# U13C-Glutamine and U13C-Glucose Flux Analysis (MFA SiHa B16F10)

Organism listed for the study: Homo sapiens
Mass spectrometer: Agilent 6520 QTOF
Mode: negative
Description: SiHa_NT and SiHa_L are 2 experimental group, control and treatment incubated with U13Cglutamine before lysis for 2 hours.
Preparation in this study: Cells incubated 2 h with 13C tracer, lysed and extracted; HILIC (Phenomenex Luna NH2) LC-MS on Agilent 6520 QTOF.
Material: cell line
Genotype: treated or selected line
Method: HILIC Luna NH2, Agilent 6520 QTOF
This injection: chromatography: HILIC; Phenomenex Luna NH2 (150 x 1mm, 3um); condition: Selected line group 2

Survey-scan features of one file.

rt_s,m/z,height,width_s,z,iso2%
476,384.122,2.6e3,26,-,-
477,478.163,2.1e3,34,-,-
477,848.588,1.1e3,7,-,-
478,343.037,2.9e3,30,-,-
478,746.522,1.3e3,25,-,-
478,203.051,1.1e3,12,-,-
478,203.080,1.0e3,10,-,-
479,134.060,2.9e3,27,-,-
479,744.544,1.6e3,69,-,-
480,764.526,1.9e3,36,1,-
480,158.080,1.5e3,13,-,-
480,258.920,1.1e3,40,-,-
481,130.054,1.0e3,9,-,-
481,791.543,9.4e2,13,-,-
482,746.530,1.4e3,7,1,-
482,272.102,1.2e3,6,-,-
482,772.543,9.6e2,23,-,-
485,286.977,1.9e3,26,-,-
487,319.133,1.3e3,13,-,-
488,331.266,1.7e3,50,-,-
488,746.534,1.3e3,41,-,-
488,232.922,1.0e3,53,-,-
489,274.053,9.8e2,21,-,-
491,120.039,2.3e3,5,-,-
491,691.975,1.6e3,5,-,-
491,321.109,1.5e3,15,-,-
491,1176.238,1.1e3,5,-,-
491,940.004,9.6e2,36,-,-
492,806.987,3.2e3,5,1,-
492,389.123,1.0e3,45,-,-
492,883.589,9.4e2,36,-,-
492,209.062,9.4e2,7,-,-
493,834.540,1.2e3,9,-,-
493,353.139,9.8e2,17,-,-
494,841.569,1.2e3,35,-,-
496,316.114,2.5e3,10,-,-
496,417.072,1.8e3,57,-,-
496,325.034,1.3e3,18,-,-
497,265.046,2.5e3,18,-,-
497,164.070,1.5e3,7,-,-
